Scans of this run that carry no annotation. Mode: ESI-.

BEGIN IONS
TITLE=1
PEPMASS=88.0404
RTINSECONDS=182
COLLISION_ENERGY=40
88.0404 100
52.6764 6
END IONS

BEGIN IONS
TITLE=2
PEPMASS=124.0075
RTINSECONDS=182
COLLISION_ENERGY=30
124.0077 100
68.0667 29
END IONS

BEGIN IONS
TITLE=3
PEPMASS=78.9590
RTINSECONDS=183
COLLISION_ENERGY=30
78.9592 100
56.4370 44
END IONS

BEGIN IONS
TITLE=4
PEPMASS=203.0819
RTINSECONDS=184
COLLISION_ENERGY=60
59.0139 100
201.0716 39
108.0540 6
END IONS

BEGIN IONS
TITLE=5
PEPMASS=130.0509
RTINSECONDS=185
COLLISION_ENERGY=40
74.0532 100
END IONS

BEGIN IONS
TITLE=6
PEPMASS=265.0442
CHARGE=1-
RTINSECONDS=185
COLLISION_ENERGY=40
61.9883 100
202.0788 40
203.0869 34
201.0712 13
96.9603 9
END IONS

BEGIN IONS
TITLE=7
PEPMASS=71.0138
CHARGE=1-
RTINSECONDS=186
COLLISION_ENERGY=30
71.0139 100
END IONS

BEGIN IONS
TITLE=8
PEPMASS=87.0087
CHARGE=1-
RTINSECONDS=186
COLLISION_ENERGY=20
87.0090 100
END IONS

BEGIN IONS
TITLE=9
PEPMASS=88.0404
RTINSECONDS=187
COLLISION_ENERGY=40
88.0403 100
END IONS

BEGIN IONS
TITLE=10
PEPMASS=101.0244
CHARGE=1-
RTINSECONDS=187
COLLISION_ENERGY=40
100.9461 100
101.0609 71
100.9335 22
100.9261 20
END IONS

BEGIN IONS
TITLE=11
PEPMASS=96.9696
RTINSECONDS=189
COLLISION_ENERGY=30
78.9594 100
96.9697 81
END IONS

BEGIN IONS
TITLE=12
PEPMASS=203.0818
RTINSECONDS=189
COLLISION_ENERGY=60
59.0139 100
201.0714 69
61.9886 8
60.0173 6
END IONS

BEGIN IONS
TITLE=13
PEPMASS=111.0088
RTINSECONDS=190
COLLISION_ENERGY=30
83.0138 100
111.0094 68
55.0191 30
END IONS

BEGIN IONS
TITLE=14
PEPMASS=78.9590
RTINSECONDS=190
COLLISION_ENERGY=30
78.9189 100
79.0175 53
78.9590 11
END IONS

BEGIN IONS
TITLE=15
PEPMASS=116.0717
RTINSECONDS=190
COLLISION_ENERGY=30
116.0718 100
99.9259 7
END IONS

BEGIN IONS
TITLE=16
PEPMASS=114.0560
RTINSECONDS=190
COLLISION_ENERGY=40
114.0561 100
51.5686 2
END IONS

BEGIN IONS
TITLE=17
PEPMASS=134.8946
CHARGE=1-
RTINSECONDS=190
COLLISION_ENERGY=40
134.8947 100
66.0098 8
99.9257 5
108.0316 4
93.0207 3
92.0254 1
65.0145 1
END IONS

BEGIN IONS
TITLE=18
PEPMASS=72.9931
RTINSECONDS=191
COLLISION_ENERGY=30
72.9933 100
61.6797 44
END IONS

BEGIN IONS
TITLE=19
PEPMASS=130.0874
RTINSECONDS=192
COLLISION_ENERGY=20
130.0876 100
129.8705 6
130.0287 3
130.0414 3
130.0523 2
END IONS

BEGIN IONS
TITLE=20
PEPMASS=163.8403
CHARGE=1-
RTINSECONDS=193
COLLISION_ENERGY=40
163.8403 100
163.8961 1
END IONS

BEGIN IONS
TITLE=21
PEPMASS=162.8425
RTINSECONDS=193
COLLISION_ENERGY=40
162.8423 100
127.8737 1
135.0420 1
END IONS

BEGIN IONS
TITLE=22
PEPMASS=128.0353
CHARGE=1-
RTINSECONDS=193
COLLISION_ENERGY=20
128.0353 100
84.0455 1
END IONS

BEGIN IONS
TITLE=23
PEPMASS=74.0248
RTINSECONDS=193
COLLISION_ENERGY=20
74.0248 100
END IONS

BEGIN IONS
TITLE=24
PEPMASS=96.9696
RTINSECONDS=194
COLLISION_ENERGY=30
78.9590 100
96.9695 61
END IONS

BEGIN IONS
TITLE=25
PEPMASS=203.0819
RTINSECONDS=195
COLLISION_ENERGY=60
201.0720 100
165.8374 75
167.8345 71
59.0140 33
92.9282 10
128.9310 8
113.8437 7
END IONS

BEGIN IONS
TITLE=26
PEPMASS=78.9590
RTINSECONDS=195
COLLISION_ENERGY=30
78.9591 100
78.9190 8
79.0177 2
END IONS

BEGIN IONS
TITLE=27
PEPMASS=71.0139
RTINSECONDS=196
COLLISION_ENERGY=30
71.0139 100
END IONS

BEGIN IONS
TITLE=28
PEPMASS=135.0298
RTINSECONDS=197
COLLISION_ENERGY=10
134.8949 100
135.0427 2
134.8668 1
134.9374 1
134.9158 1
134.9219 1
END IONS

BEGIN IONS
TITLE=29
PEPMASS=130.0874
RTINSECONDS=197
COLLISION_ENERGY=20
130.0876 100
88.0403 5
END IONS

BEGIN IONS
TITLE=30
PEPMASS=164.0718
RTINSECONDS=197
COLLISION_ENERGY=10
163.8403 100
164.0717 1
163.8051 1
END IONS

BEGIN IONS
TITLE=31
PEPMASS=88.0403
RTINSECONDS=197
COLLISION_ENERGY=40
88.0404 100
82.8031 8
END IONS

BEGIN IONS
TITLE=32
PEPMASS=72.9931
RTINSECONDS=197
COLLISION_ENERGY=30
72.9934 100
65.8639 26
END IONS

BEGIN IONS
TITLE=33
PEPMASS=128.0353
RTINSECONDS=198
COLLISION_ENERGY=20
128.0353 100
128.0106 1
128.0717 1
127.8739 1
END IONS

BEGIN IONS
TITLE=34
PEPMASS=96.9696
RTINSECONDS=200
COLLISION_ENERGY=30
78.9591 100
96.9696 67
END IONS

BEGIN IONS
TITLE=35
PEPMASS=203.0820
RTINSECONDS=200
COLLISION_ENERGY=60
201.0721 100
165.8378 59
167.8343 57
59.0141 28
140.1066 10
79.9383 9
176.9563 8
END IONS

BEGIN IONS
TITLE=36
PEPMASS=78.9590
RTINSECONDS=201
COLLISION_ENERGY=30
78.9591 100
61.2976 1
58.7687 1
65.4835 1
54.2296 1
END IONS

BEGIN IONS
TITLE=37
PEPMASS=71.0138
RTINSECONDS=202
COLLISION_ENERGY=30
71.0139 100
51.6863 3
END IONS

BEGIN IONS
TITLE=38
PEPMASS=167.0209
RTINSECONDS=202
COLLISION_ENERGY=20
148.9729 100
END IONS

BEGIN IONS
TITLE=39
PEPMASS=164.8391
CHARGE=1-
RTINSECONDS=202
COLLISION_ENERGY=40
164.8391 100
129.8706 1
END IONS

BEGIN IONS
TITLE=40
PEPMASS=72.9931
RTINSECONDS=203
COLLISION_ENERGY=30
73.0295 100
72.9930 11
END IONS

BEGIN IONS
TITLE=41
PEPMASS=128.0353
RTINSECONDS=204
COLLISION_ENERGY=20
128.0354 100
84.0454 1
END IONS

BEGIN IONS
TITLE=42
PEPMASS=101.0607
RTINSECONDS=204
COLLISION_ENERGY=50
101.0611 100
59.0141 47
END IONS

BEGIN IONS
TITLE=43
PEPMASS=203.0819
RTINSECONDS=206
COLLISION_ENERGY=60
59.0138 100
201.0714 94
61.9884 10
END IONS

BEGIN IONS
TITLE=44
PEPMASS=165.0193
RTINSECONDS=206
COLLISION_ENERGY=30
75.0087 100
132.9783 61
END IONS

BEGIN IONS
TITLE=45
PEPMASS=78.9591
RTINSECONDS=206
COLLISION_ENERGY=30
79.0176 100
78.9591 67
78.9191 32
END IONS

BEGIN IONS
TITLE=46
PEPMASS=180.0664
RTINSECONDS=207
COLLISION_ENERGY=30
180.0672 100
123.2669 86
69.1184 78
102.7687 76
77.1824 75
96.4212 73
107.9726 70
98.6460 69
END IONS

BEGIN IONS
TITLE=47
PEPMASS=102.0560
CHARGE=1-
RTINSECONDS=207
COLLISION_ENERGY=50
102.0563 100
55.7099 10
100.0689 10
58.9330 10
END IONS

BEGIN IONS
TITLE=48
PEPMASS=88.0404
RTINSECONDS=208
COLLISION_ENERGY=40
88.0406 100
53.2337 8
72.3046 7
55.0555 7
END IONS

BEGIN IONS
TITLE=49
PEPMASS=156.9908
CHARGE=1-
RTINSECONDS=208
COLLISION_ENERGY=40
59.0139 100
END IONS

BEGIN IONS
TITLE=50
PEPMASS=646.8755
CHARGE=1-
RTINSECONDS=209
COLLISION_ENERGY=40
59.0139 100
156.9911 81
202.0788 19
203.0873 16
254.9685 10
201.0719 6
352.9468 5
END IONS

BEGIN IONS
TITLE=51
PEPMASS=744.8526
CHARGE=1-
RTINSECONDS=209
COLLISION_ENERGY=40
59.0139 100
156.9910 85
203.0870 22
202.0788 21
352.9453 16
254.9682 15
201.0716 9
END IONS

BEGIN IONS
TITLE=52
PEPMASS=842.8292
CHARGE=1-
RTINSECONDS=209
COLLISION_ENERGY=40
59.0139 100
156.9910 89
352.9452 28
203.0868 18
202.0788 18
254.9682 15
201.0713 6
END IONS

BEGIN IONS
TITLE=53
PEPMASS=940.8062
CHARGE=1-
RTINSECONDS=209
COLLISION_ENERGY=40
59.0139 100
156.9909 88
352.9449 35
202.0788 20
203.0870 19
254.9680 13
450.9223 9
201.0713 6
END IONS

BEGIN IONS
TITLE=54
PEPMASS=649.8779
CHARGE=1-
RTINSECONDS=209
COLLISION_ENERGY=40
59.0138 100
203.0867 59
156.9908 57
202.0788 53
158.9886 27
201.0713 22
254.9690 5
256.9670 5
END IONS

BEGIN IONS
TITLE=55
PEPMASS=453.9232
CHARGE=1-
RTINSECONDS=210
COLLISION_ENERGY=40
59.0139 100
202.0788 70
203.0869 70
201.0710 26
156.9913 24
158.9887 21
61.0183 4
END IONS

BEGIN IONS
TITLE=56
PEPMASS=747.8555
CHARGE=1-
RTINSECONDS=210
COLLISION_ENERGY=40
59.0139 100
156.9909 66
203.0869 65
202.0788 60
201.0717 27
158.9885 25
354.9426 11
254.9675 7
256.9663 5
END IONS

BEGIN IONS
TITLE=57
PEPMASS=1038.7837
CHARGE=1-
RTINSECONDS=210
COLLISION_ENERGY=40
59.0139 100
156.9909 93
352.9450 48
202.0788 44
203.0871 42
450.9222 23
201.0713 16
254.9673 12
END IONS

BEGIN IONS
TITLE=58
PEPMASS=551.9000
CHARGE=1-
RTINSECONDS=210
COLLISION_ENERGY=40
202.0788 100
203.0870 93
59.0139 85
201.0716 33
156.9910 30
158.9887 21
END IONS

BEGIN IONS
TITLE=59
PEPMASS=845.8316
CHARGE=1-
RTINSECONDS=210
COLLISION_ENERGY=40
59.0139 100
203.0870 97
202.0788 93
156.9911 70
201.0719 41
158.9886 16
354.9420 12
352.9449 10
254.9693 9
256.9659 7
157.9951 4
END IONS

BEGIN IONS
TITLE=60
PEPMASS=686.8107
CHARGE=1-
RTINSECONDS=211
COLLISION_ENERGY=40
59.0139 100
202.0788 77
203.0869 73
392.8806 63
156.9910 48
294.9028 29
201.0712 28
202.0554 5
END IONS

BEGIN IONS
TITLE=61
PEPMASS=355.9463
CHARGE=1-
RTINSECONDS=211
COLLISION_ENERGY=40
202.0788 100
203.0874 95
59.0139 74
201.0712 39
60.0173 25
61.9886 12
156.9917 10
157.9946 7
158.9890 6
159.9928 4
END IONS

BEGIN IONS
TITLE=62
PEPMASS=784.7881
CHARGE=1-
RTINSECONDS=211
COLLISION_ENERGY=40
59.0139 100
202.0788 81
392.8803 77
203.0870 71
156.9910 50
201.0717 25
294.9031 19
490.8559 16
END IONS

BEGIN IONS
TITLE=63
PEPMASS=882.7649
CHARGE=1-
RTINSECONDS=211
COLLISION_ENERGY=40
59.0139 100
203.0870 75
202.0788 74
392.8799 64
156.9910 53
490.8567 50
294.9030 26
201.0717 23
588.8346 8
END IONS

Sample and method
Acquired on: Thermo Orbitrap Exploris 120
Run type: pooled QC
Sample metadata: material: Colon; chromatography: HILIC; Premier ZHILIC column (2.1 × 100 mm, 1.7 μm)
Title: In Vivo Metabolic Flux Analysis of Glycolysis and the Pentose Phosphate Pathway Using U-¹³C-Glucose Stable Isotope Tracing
